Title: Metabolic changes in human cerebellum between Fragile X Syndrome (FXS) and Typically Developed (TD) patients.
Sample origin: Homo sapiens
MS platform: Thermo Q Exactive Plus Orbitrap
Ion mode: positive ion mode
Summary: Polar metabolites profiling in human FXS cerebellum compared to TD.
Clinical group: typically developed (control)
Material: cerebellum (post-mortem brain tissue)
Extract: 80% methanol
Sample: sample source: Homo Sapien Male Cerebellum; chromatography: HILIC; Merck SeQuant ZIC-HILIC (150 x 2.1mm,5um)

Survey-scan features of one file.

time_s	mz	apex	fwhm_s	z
484	389.179	3.7e6	11	1
484	296.066	1.1e6	16	-
484	104.107	7.0e5	13	-
484	115.051	6.7e5	14	-
486	258.110	3.4e7	16	1
486	133.074	2.0e7	9	-
486	132.073	1.2e7	7	1
486	132.093	2.7e6	11	-
486	132.061	2.1e6	7	-
486	132.064	1.8e6	17	-
486	132.091	1.8e6	13	-
486	132.086	1.6e6	16	-
487	170.033	5.6e5	19	-
489	280.092	1.6e6	14	-
489	343.164	1.4e6	23	-
490	129.066	1.6e7	10	1
491	156.077	3.1e6	7	-
491	83.061	1.4e6	11	-
491	230.096	7.4e5	12	-
491	90.092	5.8e5	51	-
493	130.050	3.1e7	4	1
493	348.070	1.0e6	12	-
493	264.119	9.2e5	13	-
494	122.081	3.6e6	9	-
494	169.058	1.4e6	16	-
494	204.087	6.5e5	9	-
494	185.032	4.9e5	17	-
494	144.066	4.9e5	10	-
496	147.076	6.9e7	12	1
496	74.097	8.8e6	26	-
496	156.077	4.2e6	9	-
496	133.061	1.5e6	6	-
497	130.050	4.7e7	9	1
497	84.045	7.1e6	9	1
497	171.076	1.3e6	13	1
497	101.071	1.0e6	13	-
499	126.022	1.3e7	10	1
499	146.092	2.9e6	10	1
499	148.073	5.7e5	13	-
499	167.048	3.6e5	13	-
500	122.081	3.7e6	6	-
500	147.072	3.7e5	6	-
502	148.080	3.9e6	10	-
502	244.166	7.2e5	14	-
502	220.082	3.7e5	13	-
503	272.172	6.6e5	14	1
505	74.097	7.9e6	10	1
505	88.076	4.9e6	20	-
505	133.061	3.2e6	15	1
506	261.144	1.1e6	15	1
507	104.071	4.6e6	4	-
507	155.043	4.2e5	10	-
509	87.045	2.0e6	4	-
509	86.061	1.8e6	4	-
509	158.986	4.9e5	36	-
510	235.129	6.8e5	15	1
512	190.071	3.1e6	13	1
513	172.060	5.1e5	13	-
515	264.119	1.6e6	13	1
516	105.074	2.2e6	7	1
516	212.053	5.0e5	15	-
516	128.071	4.2e5	13	-
518	87.045	1.3e7	12	1
518	113.108	2.5e6	9	-
518	250.051	1.6e6	20	1
518	234.077	6.9e5	23	1
518	202.071	5.5e5	12	1
518	104.075	3.9e5	10	-
518	80.050	3.7e5	16	1
519	132.077	2.3e7	6	1
519	86.061	1.1e7	13	1
519	256.093	3.6e6	12	1
519	84.045	2.6e6	9	-
519	227.114	1.1e6	10	1
519	118.086	6.6e5	101	-
519	258.110	6.2e5	9	-
519	90.092	5.8e5	30	-
519	315.158	4.8e5	10	-
519	72.081	3.8e5	10	-
520	330.073	9.8e5	9	1
520	346.047	5.5e5	9	1
522	84.045	1.4e7	9	-
522	308.091	5.3e6	10	1
522	122.081	4.9e6	22	-
522	156.077	4.6e6	9	-
522	106.050	2.9e6	14	1
522	131.053	1.5e6	6	1
522	76.040	6.9e5	11	-
522	214.012	3.8e5	13	-
523	74.097	8.5e6	23	1
523	113.108	2.6e6	9	-
523	238.045	1.7e6	11	1
523	254.019	9.8e5	10	-
523	384.115	9.7e5	9	1
523	83.061	4.3e5	20	-
525	118.061	2.3e6	10	-
526	148.060	1.3e8	9	1
526	130.050	3.2e7	13	1
526	216.063	9.6e6	11	1
526	122.081	4.8e6	6	-
526	198.053	1.0e6	11	1
526	149.057	5.4e5	13	-
526	431.119	4.2e5	10	-
528	84.045	1.5e7	10	1
528	102.055	6.2e6	13	1
528	131.053	1.9e6	10	1
528	262.050	1.4e6	16	-
528	246.156	1.2e6	14	1
528	171.076	1.1e6	13	1
528	134.045	1.0e6	6	-
528	399.129	8.6e5	10	1
528	351.033	8.0e5	13	1
528	184.080	7.4e5	13	-
528	245.007	6.7e5	11	-
528	100.112	6.6e5	37	-
528	113.071	6.3e5	6	-
529	222.029	1.0e6	13	1
529	185.071	4.6e5	14	-
530	184.073	1.3e8	14	1
530	367.139	5.3e6	10	1
530	395.161	7.3e5	11	1
530	104.107	5.9e5	19	-
530	125.000	4.4e5	13	-
532	176.103	1.9e7	13	1
532	159.076	1.1e7	13	1
532	122.081	4.1e6	20	-
532	110.072	1.5e6	16	-
532	206.055	1.1e6	16	-
532	113.071	8.8e5	9	-
532	88.040	7.1e5	10	-
532	214.059	5.9e5	13	-
532	158.045	5.1e5	11	-
532	337.017	3.9e5	10	-
532	116.071	3.6e5	16	-
533	198.085	7.4e5	13	-
535	113.108	2.2e6	10	-
535	218.150	9.1e5	19	1
535	424.195	9.0e5	10	1
535	130.159	8.3e5	32	-
536	276.166	4.2e5	16	-
536	285.119	3.7e5	17	1
538	134.045	6.7e6	12	1
538	88.040	1.1e6	9	-
538	162.076	9.8e5	11	1
538	228.028	6.2e5	16	1
538	232.986	5.0e5	16	-
538	116.034	4.2e5	12	-
539	241.129	2.4e7	12	1
539	156.077	2.1e7	12	1
539	74.097	7.8e6	13	-
539	110.072	3.2e6	10	1
539	223.119	1.3e6	12	1
539	230.991	1.2e6	16	-
539	452.217	7.2e5	13	1
539	323.002	7.2e5	12	-
539	187.001	7.2e5	16	-
539	83.061	4.3e5	45	-
539	95.061	4.2e5	53	-
539	272.017	3.8e5	17	-
539	224.103	3.8e5	12	1
539	242.126	3.6e5	12	-
542	219.097	4.7e5	13	1
543	248.160	5.0e5	14	1
545	113.108	2.3e6	15	-
548	74.097	7.2e6	10	-
548	156.991	8.9e5	9	-
551	489.115	5.3e5	13	1
552	232.129	3.3e6	13	1
557	245.113	1.4e6	15	1
559	113.108	2.1e6	13	-
561	260.053	4.1e5	12	-
564	156.991	1.3e6	36	1
568	74.097	6.8e6	12	-
570	241.031	1.8e6	13	1
570	262.151	1.1e6	12	1
570	250.051	7.6e5	31	1
571	231.098	5.6e5	15	1
573	204.134	1.1e6	10	1
573	275.171	3.9e5	20	1
574	113.108	2.2e6	32	-
574	232.140	1.7e6	10	1
574	234.145	9.0e5	10	1
574	164.008	5.7e5	13	-
574	289.162	4.6e5	10	-
576	104.107	4.0e6	4	-
576	142.027	2.4e6	13	1
576	261.156	4.3e5	9	1
580	74.097	8.3e6	20	-
580	247.129	2.0e6	10	1
586	233.150	1.2e6	12	1
586	335.074	9.3e5	10	1
587	148.060	8.5e5	27	-
587	290.146	7.7e5	12	1
589	223.075	2.2e6	11	1
589	320.021	4.1e5	13	-
590	104.107	2.5e8	9	1
590	122.081	5.1e6	39	-
590	278.994	5.9e5	14	1
590	130.050	4.5e5	42	-
591	233.113	4.5e6	10	1
